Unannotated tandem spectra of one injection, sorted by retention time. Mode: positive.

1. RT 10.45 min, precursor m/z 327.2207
very strong	186.2150	327.2201
medium	95.0822	123.1138	128.1059	131.0815	136.9279	141.9365	151.1439	165.1078	170.9929	175.1454	179.0976	187.1124	199.0315	207.0238	214.2326	224.9983	247.2338	251.1938	267.1556	301.9862

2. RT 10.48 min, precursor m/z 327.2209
very strong	327.2211
strong	186.2171
medium	100.1283	116.9583	122.1041	126.0986	149.1304	150.1322	153.0289	157.0963	159.1133	167.1042	191.0189	206.1219	266.8689	266.9014	279.1581	282.2720	287.1823	302.0877	310.3346	312.3407

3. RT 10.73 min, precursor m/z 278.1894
very strong	149.0228
strong	150.0272
medium	93.0307	99.9932	121.0269	137.1291	150.0890	154.0796	155.0904	160.9900	161.1616	177.1266	193.9792	195.0882	201.0508	212.9916	215.0679	234.1293	236.1009	245.2188	253.0186	278.1890

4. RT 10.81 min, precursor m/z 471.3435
very strong	471.3437
medium	95.1168	123.1169	135.1161	146.9688	157.0871	167.0845	173.0529	174.0598	193.8049	198.1290	201.0692	206.1228	211.9775	213.0758	225.0934	273.2244	315.1145	319.1900	335.2241	355.2176	412.1606

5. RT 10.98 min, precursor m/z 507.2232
very strong	319.1931	337.2027
strong	320.2054	338.2046
medium	107.0875	109.1045	123.1153	142.0251	147.1163	149.1334	158.9661	204.1418	229.1945	257.2215	277.2541	281.1067	321.2013	330.6866	336.1718	353.1746	355.2191	369.3482

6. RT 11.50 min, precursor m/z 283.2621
very strong	215.1056	222.1126	252.1261
strong	107.0839	139.1106	206.0878	207.0859	208.1008	214.0968	223.1198	229.1214	231.1171
medium	111.0818	121.1020	135.1168	149.1347	197.9500	216.1187	221.1099	233.1082	243.1231	253.1257

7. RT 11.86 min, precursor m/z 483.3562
very strong	483.3565
medium	107.0823	119.0428	126.0637	135.1118	137.0572	140.0637	147.0363	151.0303	192.0670	321.2147	333.1400	333.1690	335.1638	337.2067	343.2579	345.8738	453.3502	454.3470	479.1721	481.2629	481.3397

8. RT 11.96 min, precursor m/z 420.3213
very strong	171.1331
strong	172.1401
medium	55.0147	107.0481	141.0667	166.1880	170.9102	180.9596	181.0558	201.0365	209.0052	211.9362	214.9989	243.0702	248.9752	262.0423	282.0911	331.1275	333.2103	353.1704	359.2516	373.2766

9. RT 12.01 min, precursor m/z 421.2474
very strong	171.1348
strong	172.1376
medium	111.1184	119.0473	145.9690	146.9842	184.0041	184.9815	185.0356	188.9996	203.0196	204.0546	221.0637	252.1531	254.0505	269.2176	313.2059	323.2148	341.2011	363.2836	372.9359	374.9445

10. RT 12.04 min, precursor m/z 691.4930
very strong	691.4929
medium	134.0181	135.0787	171.1214	214.1732	229.1938	319.2305	323.1491	328.2286	340.2714	352.1917	355.8382	377.0609	379.2913	389.2741	391.1903	393.1782	406.0759	438.2908	566.8908	572.8792	573.0933

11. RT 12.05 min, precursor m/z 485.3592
very strong	485.3621
medium	105.0691	126.9869	142.9390	158.9649	167.0822	185.1242	193.9851	198.0006	199.0957	203.0190	205.0833	223.1000	277.9070	286.0478	311.2946	359.1849	398.4873	429.2309	431.2635	451.2840	461.0826

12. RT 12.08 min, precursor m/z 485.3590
very strong	485.3603
medium	117.0920	121.0678	151.0722	168.0317	172.1092	177.0255	210.0778	211.0932	228.1369	235.1554	239.1102	278.1821	288.2203	289.0139	327.2308	349.2548	363.0984	413.9428	429.0992	454.9105	464.7777

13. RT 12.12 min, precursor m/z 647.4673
very strong	647.4691
medium	142.9625	156.0178	156.1171	173.0308	311.1821	331.2293	336.0616	341.1736	341.2084	343.2297	345.2106	361.1758	375.2466	377.0006	400.0595	404.1454	449.3770	473.3053	559.3883	600.0580	644.3428

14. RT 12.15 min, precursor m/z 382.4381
very strong	382.4380
medium	93.0711	111.1145	133.1032	149.0924	178.9294	183.1282	193.1167	198.1180	205.0149	214.2511	215.0886	215.2577	225.0936	229.0955	231.1641	294.2279	326.1841	341.2305	342.2411	348.1129	380.3505

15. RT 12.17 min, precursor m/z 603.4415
very strong	603.4410
medium	119.0835	141.0677	159.1143	165.0943	181.1164	199.1462	209.1281	216.9174	225.1486	244.1340	274.0665	279.2266	291.0178	295.2036	319.2390	327.2304	337.2839	345.2064	351.2702	361.1628	505.9279

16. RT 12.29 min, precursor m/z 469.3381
very strong	140.0714	187.0413
strong	132.1046	159.0750	179.0395	188.0377	191.9843	232.0613	237.7768	283.1697	291.0035	341.1570	363.0073	403.8304	409.1767	469.3425
medium	168.0712	196.0794	233.1891	251.1930	359.2224	425.0821

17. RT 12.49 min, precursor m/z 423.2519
very strong	126.9927	128.9760	129.9780	135.1083	147.0737	175.1513	179.0761	185.0082	190.9903	197.0508	198.9919	203.0020	211.1391	219.2742	222.1001	227.0686	244.1237	253.0614	298.1252	307.0908	421.2271	423.2535

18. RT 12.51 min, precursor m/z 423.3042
very strong	423.3020
medium	109.0978	119.0848	135.9550	137.0511	165.0145	184.9808	186.1288	188.9981	212.0842	252.1132	313.1943	331.2184	421.1924
weak	93.0670	170.9904	253.1716	282.1221	294.1328	331.3198	375.0685	387.2377

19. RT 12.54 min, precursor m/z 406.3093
very strong	360.3051
strong	361.3098	406.3107
medium	119.0780	126.9921	130.0159	136.0683	155.0092	178.1190	179.1365	184.8804	214.0857	233.1583	250.1641	271.8046	290.0556	325.2578	327.2126	329.8517	339.2042	346.1415	371.0519

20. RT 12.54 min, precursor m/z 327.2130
very strong	327.2138
medium	111.1102	115.9601	122.0967	151.1311	161.1227	165.1122	165.1581	171.9890	185.8654	198.0417	211.0977	215.1760	215.8742	230.8815	263.1767	269.8449	271.2213	284.1148	284.2838	286.1286	325.1958

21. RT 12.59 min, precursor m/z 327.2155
very strong	327.2157
medium	97.0946	107.0814	121.1065	124.1086	125.0582	135.0368	147.1148	149.0886	149.1241	167.0624	183.1583	186.2161	201.0809	219.8634	230.8857	233.8837	255.0449	282.0461	284.2948	286.2712	296.9254

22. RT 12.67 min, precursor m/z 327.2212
very strong	327.2202
medium	95.0860	98.9584	107.0875	116.9711	152.0576	165.1241	171.0771	173.9698	175.1490	176.9924	179.0853	186.2173	202.8619	206.0936	216.8807	241.1596	263.8933	265.2221	290.2560	325.2697	325.2948

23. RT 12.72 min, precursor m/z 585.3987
very strong	109.0954	119.0796	157.0912	159.1079	169.0942
strong	105.0628	110.0670	135.0739	143.0765	145.0941	156.0883	173.1229	187.1383	195.1054	197.1223	199.1346	201.1532	209.1222	221.1402	222.1443	223.1358	224.1411

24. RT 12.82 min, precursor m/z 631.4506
very strong	631.4448
medium	119.0762	126.0646	136.0547	162.8955	188.9980	224.1217	227.0563	227.1372	235.2274	236.0879	240.1086	266.2512	314.2690	362.2648	379.8806	392.1388	414.2790	447.2997	465.2632	510.1801	622.4750

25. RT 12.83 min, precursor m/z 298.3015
very strong	298.2999
medium	107.0812	118.0734	127.0681	135.1145	135.9661	136.0750	137.0948	141.0894	143.0796	148.9956	161.1341	164.9922	172.1717	174.1281	185.1131	213.0869	221.9960	235.8894	253.8903	257.2394	283.2187

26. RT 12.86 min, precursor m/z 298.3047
very strong	298.3026
medium	102.0890	109.0967	115.9636	116.1038	117.9542	119.0807	121.0680	132.0198	147.1136	162.9862	176.8639	185.1302	199.1401	217.0691	233.8882	237.2227	257.2405	258.2516	268.2652	282.2335	296.2905

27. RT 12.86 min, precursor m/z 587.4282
very strong	587.4297
strong	299.1294
medium	109.0967	148.0699	157.1022	160.0885	163.1766	164.1531	185.1185	197.1256	199.1373	237.1768	266.1078	301.1319	305.1373	332.2523	405.7751	434.3123	523.1746	543.8896	558.0123	561.1815

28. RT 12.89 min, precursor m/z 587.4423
very strong	299.1377	587.4441
strong	300.1424
medium	107.0875	125.0587	163.9187	187.1478	202.1247	205.1598	209.1278	211.1621	221.1520	255.0551	266.1766	271.1443	294.1556	297.1736	299.2125	301.1436	343.1716	550.2761	585.4306

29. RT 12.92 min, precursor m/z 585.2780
very strong	299.1431
strong	300.1456
medium	175.1630	239.1178	271.1501	301.1428	302.1435	583.5507
weak	105.0746	133.1017	210.9866	225.1415	226.1717	247.2188	250.1308	272.1507	279.7064	293.2052	301.2147	327.2091	349.2797	444.2743

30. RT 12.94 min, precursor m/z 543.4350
very strong	543.4370
medium	58.9073	147.1256	167.0822	215.8919	233.9051	238.8655	244.1819	250.9656	264.2785	285.8213	299.6831	335.3185	340.2871	341.2118	373.1589	423.1947	427.1668	473.1645	475.2032	504.1968	528.1304

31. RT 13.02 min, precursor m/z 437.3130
very strong	437.3150
medium	111.0775	116.9626	140.0603	156.0981	167.0339	168.9816	170.9849	176.9966	195.0531	213.0317	231.1657	241.1721	241.9939	243.0371	267.1807	297.9110	315.1424	325.1966	349.1673	435.3020	435.3450

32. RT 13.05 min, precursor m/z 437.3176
very strong	437.3179
medium	111.0851	137.0881	150.0603	158.9866	172.9784	175.1367	178.0316	178.1164	183.0633	184.8804	184.9966	191.0609	198.9911	201.0123	260.2281	273.0708	293.9856	313.1472	349.2401	401.1117	435.3007

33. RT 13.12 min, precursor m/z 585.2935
very strong	299.1511
medium	286.1421	300.1551
weak	209.1369	211.0935	212.1358	213.1115	226.1168	227.1269	239.1277	240.1338	257.1360	269.1163	271.1216	271.1546	284.1258	285.1330	287.1455	297.1333	298.1396	301.1614	585.2887

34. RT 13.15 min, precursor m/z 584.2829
very strong	299.1493
strong	286.1405	300.1523
medium	297.1322	584.2806
weak	211.0921	213.1093	224.1141	225.1094	227.1240	240.1316	257.1365	269.1144	271.1163	271.1529	284.1247	285.1338	287.1442	298.1378	301.1584	511.2477	569.2559

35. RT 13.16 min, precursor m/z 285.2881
very strong	97.0681	100.0863	123.0816	131.0894	143.0891	157.1065	161.1363	163.1150	185.1356	194.8773	213.1741	215.2273	228.9051	229.1647	269.2379
strong	137.0666	152.9867	153.0207	171.1202	179.1484	205.1672	223.1344

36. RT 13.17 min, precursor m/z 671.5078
very strong	671.5068
medium	321.1798	329.2528	376.2705	668.4283	669.4861
weak	105.0707	153.0924	161.1422	166.0976	185.0197	217.1153	269.1418	283.1569	283.2740	330.2556	341.2315	346.2509	349.1532	363.2661	463.9413	571.4106

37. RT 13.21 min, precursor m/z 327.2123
very strong	327.2113
strong	256.2491	285.2646
medium	95.0830	122.0961	135.1087	137.1270	139.1040	145.1120	165.1034	173.1450	177.1699	199.1372	215.0690	229.2063	232.8751	255.0362	267.3192	286.3157	303.2666	316.3492	325.1957

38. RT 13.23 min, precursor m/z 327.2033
very strong	327.2041
strong	256.2412
medium	103.0437	107.0766	109.0964	141.1113	152.0076	156.1600	184.1055	196.9353	201.1754	206.0965	224.1292	229.9845	235.8755	238.8743	239.1257	245.1382	256.2787	259.1057	285.2487	325.1906

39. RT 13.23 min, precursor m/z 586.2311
very strong	299.1158
strong	286.1089	300.1187	301.1302
medium	287.1119	288.1233	302.1338
weak	211.0698	212.0733	227.0976	255.1290	269.0845	271.0854	271.1219	273.1040	285.0993	289.1298	297.0985	298.0977	464.1862	584.2184	586.2318

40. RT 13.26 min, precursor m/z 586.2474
very strong	299.1242	301.1387
strong	286.1166
medium	288.1314	300.1270	302.1411
weak	133.0940	160.0808	211.0753	213.0872	227.1066	240.1151	253.1179	271.0939	271.1295	272.0948	273.1089	287.1199	289.1371	297.1108	584.2330	586.2452

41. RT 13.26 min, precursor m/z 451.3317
very strong	451.3309
medium	105.0314	137.1250	143.0795	147.1041	165.1553	183.9973	187.0295	190.1166	199.1338	201.1584	213.0078	225.0351	248.1262	267.0503	335.1137	370.8369	382.2108	407.2289	429.1277	435.3513	449.2745

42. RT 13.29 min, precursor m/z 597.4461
very strong	597.4427
strong	318.2166	595.4282
medium	145.0497	177.1177	178.1005	197.2262	199.1262	223.2124	247.1238	247.1649	248.1409	263.2403	277.2102	306.0765	319.2265	328.3556	342.1230	467.0766	493.4063	594.3983	595.3732

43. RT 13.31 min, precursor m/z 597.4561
very strong	597.4628
medium	92.9212	107.0812	119.0356	119.0855	134.0716	185.8853	199.1186	201.0052	247.1306	256.2134	302.2583	316.2039	318.2191	334.6516	340.9096	372.0370	435.3670	508.9857	530.4506	595.3948	595.4440

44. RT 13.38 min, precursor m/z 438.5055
very strong	438.5047
medium	161.1353	170.0306	179.0318	186.0164	187.0263	187.1460	203.0290	203.1367	207.0308	214.2472	215.0349	232.1158	242.2883	247.1797	270.3179	286.2247	351.2082	354.1834	357.1486	381.3155	393.1475

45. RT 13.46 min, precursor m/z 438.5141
very strong	438.5135
strong	149.0233
medium	49.9569	126.0733	149.1398	157.0290	158.9829	168.0410	189.0029	239.0915	257.1805	259.0744	270.3145	271.3226	274.0338	278.2686	311.1305	314.1954	316.9639	321.1749	324.2423	339.1311

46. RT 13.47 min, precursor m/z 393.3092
very strong	149.0275
strong	150.0316
medium	54.9721	62.8952	126.9731	158.9973	174.9957	207.0721	209.0861	328.1868	349.2442	356.2753	391.2254	391.2895	393.3130
weak	121.0354	133.1065	167.0363	183.0266	250.1260	283.1129	305.2182

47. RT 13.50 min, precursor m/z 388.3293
very strong	149.0266
medium	60.0599	65.9692	119.9864	121.0316	158.9956	159.1235	167.0339	180.1033	184.8899	197.1954	203.0244	213.1629	217.1955	223.0643	285.1885	307.2477	326.1533	341.2173	342.3237	343.2180	386.3073

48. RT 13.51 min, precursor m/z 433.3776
very strong	431.1891
strong	164.0851	191.1088
medium	116.9768	121.1016	131.0133	139.1163	151.0796	152.0874	153.0887	162.1087	165.0910	173.1046	175.0836	179.0352	192.1203	203.1122	205.1251	303.0601	373.1956	399.3489	415.1702

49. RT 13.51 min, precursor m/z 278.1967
very strong	149.0267
strong	278.1959
medium	96.0678	117.0768	136.1037	150.0322	153.0728	158.0991	184.0973	185.1291	207.2235	213.1194	220.1142	225.1234	225.9832	231.1793	233.9043	234.1275	236.1513	249.1563	263.1676	276.2202

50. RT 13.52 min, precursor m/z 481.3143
very strong	481.3165
medium	111.0514	113.1413	153.0676	156.1150	163.1214	170.9774	179.1167	186.9936	190.9185	211.0896	213.2322	227.0601	290.2641	319.2812	343.2498	374.2516	382.0443	395.2541	398.2474	402.4116	439.1375

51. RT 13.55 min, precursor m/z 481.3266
very strong	481.3252
medium	123.1545	146.0005	150.0539	153.0983	175.1499	177.0624	213.0255	219.8893	234.1411	255.1990	264.2927	266.0938	269.1376	284.9548	348.8307	359.2584	382.2089	383.3290	389.3264	463.2647	478.4396

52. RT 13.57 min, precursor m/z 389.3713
very strong	149.0365
strong	150.0379	389.3742
medium	91.0615	107.0973	121.1093	151.1220	159.1335	167.0478	175.0920	184.9055	189.1053	191.0868	193.1063	199.1701	203.0428	235.2404	279.1958	303.1138	331.1795	355.2955	387.3644

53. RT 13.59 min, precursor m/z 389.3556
very strong	149.0299
strong	389.3569
medium	51.9000	104.0599	138.9858	145.1073	150.0356	157.1050	223.0990	224.0680	243.1996	259.1893	300.2118	308.9189	321.1292	331.2385	333.2240	335.2482	337.2675	343.2442	348.9948	386.9140

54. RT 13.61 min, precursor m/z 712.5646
very strong	414.3076
strong	161.1337	215.1832	243.2118	339.2718	415.3125
medium	133.1033	158.0863	175.1138	175.1492	201.1667	213.1709	229.1972	250.1494	253.1647	264.1580	266.1840	304.1988	321.2623	332.2264	340.2795	357.2788

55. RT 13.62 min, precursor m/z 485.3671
very strong	485.3678
medium	118.9861	151.1191	158.9745	160.0893	171.0112	186.0188	253.0930	255.8294	261.1890	270.2777	280.1937	284.8156	303.2381	315.1988	326.2962	327.2290	332.7246	333.1018	355.2735	410.2426	471.0775

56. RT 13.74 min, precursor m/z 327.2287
very strong	327.2287
medium	115.0852	115.9628	186.2223	189.1156	215.1264	215.8867	217.8845	220.8797	238.8800	251.9099	283.1837	325.2140	325.3172
weak	111.1195	133.1021	156.1444	203.8868	229.1074	252.9107	253.9011	279.9883

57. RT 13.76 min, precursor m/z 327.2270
very strong	327.2271
medium	97.0786	109.1014	120.0828	147.1443	149.1292	165.1114	177.1648	202.8737	210.8832	233.9008	256.2633	284.2883	325.2158
weak	103.0773	116.1062	116.9688	128.9673	140.9844	207.1198	235.8946	301.8372

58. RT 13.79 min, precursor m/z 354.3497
very strong	284.2762	354.3505
medium	147.1085	149.1228	172.1606	285.2806
weak	95.0761	100.0726	121.0581	126.0935	144.1255	145.0074	145.9232	153.0899	175.1357	181.1907	256.2537	274.8167	293.1228	293.2555	311.1385	319.2157

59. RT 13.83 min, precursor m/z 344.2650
very strong	344.2634
medium	119.0754	133.9865	134.0992	148.9970	163.0662	163.0941	179.9764	203.1171	240.0278	242.1387	272.1793	286.1977	287.1907	288.1275	289.0970	297.2718	302.2445	314.2141	317.0702	328.2346	333.0823

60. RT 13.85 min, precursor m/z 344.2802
very strong	344.2805
medium	131.0798	149.0211	161.9767	166.9883	171.1052	175.1380	176.0651	178.9810	186.9932	199.1188	199.8869	211.8654	236.8776	244.2115	257.1418	269.2041	277.0673	285.2114	285.2807	329.2532	342.3492

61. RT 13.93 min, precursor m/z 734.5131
very strong	454.2806	734.5115
strong	455.2846
medium	115.0739	158.9549	160.1752	186.1162	215.1504	269.8149	282.9094	315.1776	316.1771	337.2208	379.2496	436.2688	454.7673	458.3179	493.3022	533.3167	536.0054	554.8708	668.3932

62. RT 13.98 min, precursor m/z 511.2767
very strong	142.9366
medium	145.1224	174.0474	174.9927	180.8708	237.2451	249.1758	264.2785	287.1615	291.7947	316.7836	361.7883	363.7762	371.2101	381.7850	407.7612	415.7960	453.3542	453.8114	469.3599	509.3299	511.2724

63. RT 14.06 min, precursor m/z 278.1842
very strong	149.0183	278.1833
strong	186.1209	233.1828	234.1193	249.1437
medium	105.0655	121.0248	144.0737	145.0973	150.0210	173.2027	177.1251	187.1310	200.1383	204.0813	205.0976	206.1010	221.1153	231.0296	231.2049	262.1564

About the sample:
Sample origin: Homo sapiens
MS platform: maXis
Preparation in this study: C18 reversed-phase LC-MS/MS, positive polarity, maXis instrument.
Material: stool
Clinical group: inflammatory bowel disease
Method: C18 LC-MS/MS, positive mode, maXis
Title: IBD Biobank Stool Samples - C18-LC-MS/MS Positive Polarity
